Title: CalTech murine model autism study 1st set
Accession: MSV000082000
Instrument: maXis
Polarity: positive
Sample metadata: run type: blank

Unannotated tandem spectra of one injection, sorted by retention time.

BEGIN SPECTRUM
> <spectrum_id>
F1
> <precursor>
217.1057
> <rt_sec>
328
"m/z","Int."
"131.978","10"
"135.984","8"
"156.055","10"
"166.018","10"
"174.899","13"
"189.127","8"
"193.071","7"
"209.976","8"
"213.943","7"
"217.104","100"
END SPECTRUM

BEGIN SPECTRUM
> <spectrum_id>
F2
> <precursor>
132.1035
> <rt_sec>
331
"m/z","Int."
"86.097","57"
"90.903","9"
"100.015","10"
"101.010","10"
"112.020","12"
"121.959","7"
"132.103","100"
END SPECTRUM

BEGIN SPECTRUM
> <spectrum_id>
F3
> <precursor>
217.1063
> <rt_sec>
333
"m/z","Int."
"100.028","9"
"133.933","11"
"135.931","11"
"143.129","6"
"151.941","11"
"161.973","6"
"173.127","8"
"193.010","10"
"205.088","9"
"217.106","100"
END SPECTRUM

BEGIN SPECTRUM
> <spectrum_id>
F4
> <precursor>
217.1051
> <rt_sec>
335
"m/z","Int."
"92.899","7"
"119.974","7"
"131.956","9"
"149.012","9"
"151.939","11"
"160.895","7"
"170.978","10"
"174.959","18"
"191.960","9"
"217.108","100"
END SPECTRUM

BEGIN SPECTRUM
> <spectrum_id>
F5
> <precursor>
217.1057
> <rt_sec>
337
"m/z","Int."
"134.928","14"
"135.931","9"
"151.913","7"
"153.936","7"
"174.956","16"
"177.020","10"
"194.966","8"
"200.139","8"
"209.211","13"
"217.105","100"
END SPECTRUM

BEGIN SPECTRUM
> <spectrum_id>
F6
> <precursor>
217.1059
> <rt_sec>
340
"m/z","Int."
"84.950","5"
"116.979","5"
"140.069","6"
"148.084","5"
"151.937","12"
"156.886","5"
"192.969","6"
"197.989","5"
"200.972","6"
"217.108","100"
END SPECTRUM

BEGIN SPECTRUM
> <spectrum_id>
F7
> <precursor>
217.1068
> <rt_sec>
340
"m/z","Int."
"116.970","10"
"135.980","10"
"136.925","8"
"136.963","8"
"152.975","8"
"174.952","7"
"177.002","9"
"194.964","11"
"212.992","8"
"217.105","100"
END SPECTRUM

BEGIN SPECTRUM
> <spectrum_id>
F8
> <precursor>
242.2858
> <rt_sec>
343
"m/z","Int."
"177.959","7"
"180.917","8"
"184.903","11"
"195.972","8"
"200.974","11"
"201.001","13"
"208.883","7"
"218.988","13"
"219.988","13"
"242.288","100"
END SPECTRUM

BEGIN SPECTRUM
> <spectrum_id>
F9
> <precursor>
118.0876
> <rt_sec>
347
"m/z","Int."
"85.949","9"
"115.057","6"
"118.087","100"
END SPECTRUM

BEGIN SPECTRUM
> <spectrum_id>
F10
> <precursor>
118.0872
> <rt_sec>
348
"m/z","Int."
"76.935","5"
"93.938","5"
"118.087","100"
END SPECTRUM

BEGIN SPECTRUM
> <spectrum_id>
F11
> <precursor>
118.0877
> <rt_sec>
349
"m/z","Int."
"85.945","10"
"94.942","18"
"103.850","5"
"118.087","100"
END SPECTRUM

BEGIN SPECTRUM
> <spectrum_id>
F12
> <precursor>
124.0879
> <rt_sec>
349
"m/z","Int."
"84.045","44"
"84.960","26"
"108.960","71"
"115.964","42"
"124.085","100"
END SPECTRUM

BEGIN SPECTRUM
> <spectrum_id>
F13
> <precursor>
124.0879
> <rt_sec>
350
"m/z","Int."
"109.028","79"
"115.961","69"
"124.089","100"
END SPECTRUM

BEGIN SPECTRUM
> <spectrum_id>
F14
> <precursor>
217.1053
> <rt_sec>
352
"m/z","Int."
"118.969","6"
"133.932","15"
"134.010","7"
"134.959","6"
"151.926","6"
"174.949","8"
"194.964","6"
"195.016","6"
"195.994","7"
"217.108","100"
END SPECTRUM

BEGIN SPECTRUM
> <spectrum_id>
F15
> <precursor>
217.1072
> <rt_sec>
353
"m/z","Int."
"131.007","11"
"133.927","7"
"151.942","14"
"173.982","7"
"174.953","9"
"174.998","7"
"176.960","7"
"195.013","6"
"214.145","6"
"217.106","100"
END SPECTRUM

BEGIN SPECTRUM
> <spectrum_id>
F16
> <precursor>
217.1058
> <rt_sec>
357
"m/z","Int."
"151.935","13"
"153.940","12"
"170.988","9"
"174.960","5"
"193.008","10"
"201.128","9"
"210.925","7"
"217.106","100"
END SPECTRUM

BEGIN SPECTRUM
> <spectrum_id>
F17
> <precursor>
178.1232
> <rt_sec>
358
"m/z","Int."
"91.053","10"
"98.069","9"
"119.051","12"
"153.935","6"
"153.982","8"
"154.938","8"
"155.937","8"
"155.977","5"
"159.947","11"
"178.124","100"
END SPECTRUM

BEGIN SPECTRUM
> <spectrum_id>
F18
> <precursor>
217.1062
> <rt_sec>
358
"m/z","Int."
"116.003","14"
"133.934","9"
"141.000","10"
"153.940","8"
"165.057","13"
"176.064","9"
"177.024","9"
"200.993","16"
"203.128","13"
"217.108","100"
END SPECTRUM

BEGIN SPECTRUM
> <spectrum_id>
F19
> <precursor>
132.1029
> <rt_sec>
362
"m/z","Int."
"86.099","100"
"90.947","8"
"107.949","5"
"111.020","11"
"113.957","12"
"116.972","7"
"129.067","8"
"132.101","88"
END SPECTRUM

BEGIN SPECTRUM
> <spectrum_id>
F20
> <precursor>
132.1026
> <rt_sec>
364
"m/z","Int."
"86.098","79"
"86.995","4"
"88.008","13"
"109.020","11"
"110.999","10"
"111.025","16"
"113.965","9"
"120.029","6"
"121.031","11"
"132.103","100"
END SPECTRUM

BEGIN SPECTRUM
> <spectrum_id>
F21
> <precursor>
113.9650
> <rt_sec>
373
"m/z","Int."
"90.000","68"
"90.949","100"
"99.009","48"
"99.947","42"
"100.942","40"
"103.010","74"
"109.012","48"
"113.963","40"
END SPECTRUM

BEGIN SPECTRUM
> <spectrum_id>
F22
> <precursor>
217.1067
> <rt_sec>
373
"m/z","Int."
"151.931","12"
"153.943","11"
"172.092","8"
"174.954","16"
"176.947","10"
"192.964","11"
"193.000","18"
"195.019","9"
"210.916","10"
"217.109","100"
END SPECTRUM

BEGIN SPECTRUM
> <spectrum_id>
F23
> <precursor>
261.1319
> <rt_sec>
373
"m/z","Int."
"111.045","100"
"128.003","48"
"214.992","48"
"219.102","61"
"219.128","61"
"225.051","61"
END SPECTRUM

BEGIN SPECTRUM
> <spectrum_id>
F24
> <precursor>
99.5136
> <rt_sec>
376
"m/z","Int."
"83.087","46"
"88.005","100"
"89.005","61"
"90.950","36"
"97.012","84"
"97.030","41"
END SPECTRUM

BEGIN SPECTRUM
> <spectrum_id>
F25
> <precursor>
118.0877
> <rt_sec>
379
"m/z","Int."
"76.936","8"
"115.008","3"
"115.942","3"
"118.087","100"
END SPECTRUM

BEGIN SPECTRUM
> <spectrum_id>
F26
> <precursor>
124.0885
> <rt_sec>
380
"m/z","Int."
"79.056","18"
"103.959","9"
"109.012","21"
"124.089","100"
END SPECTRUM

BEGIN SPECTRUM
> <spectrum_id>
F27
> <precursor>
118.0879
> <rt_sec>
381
"m/z","Int."
"75.935","6"
"76.930","5"
"85.946","6"
"118.086","100"
END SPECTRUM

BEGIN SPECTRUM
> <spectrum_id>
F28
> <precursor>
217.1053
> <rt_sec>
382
"m/z","Int."
"81.072","11"
"115.943","5"
"131.086","7"
"150.971","7"
"151.939","7"
"151.978","5"
"174.961","14"
"176.026","7"
"177.021","9"
"217.106","100"
END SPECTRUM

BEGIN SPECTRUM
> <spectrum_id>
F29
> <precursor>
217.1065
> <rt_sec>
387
"m/z","Int."
"131.091","7"
"149.005","6"
"153.093","7"
"166.020","7"
"174.955","11"
"192.974","10"
"193.006","9"
"200.027","7"
"204.055","7"
"217.105","100"
END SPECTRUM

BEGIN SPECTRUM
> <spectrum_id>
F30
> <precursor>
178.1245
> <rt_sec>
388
"m/z","Int."
"75.046","10"
"91.051","8"
"105.065","6"
"118.939","6"
"119.047","11"
"128.953","7"
"153.942","10"
"161.065","9"
"173.013","10"
"178.124","100"
END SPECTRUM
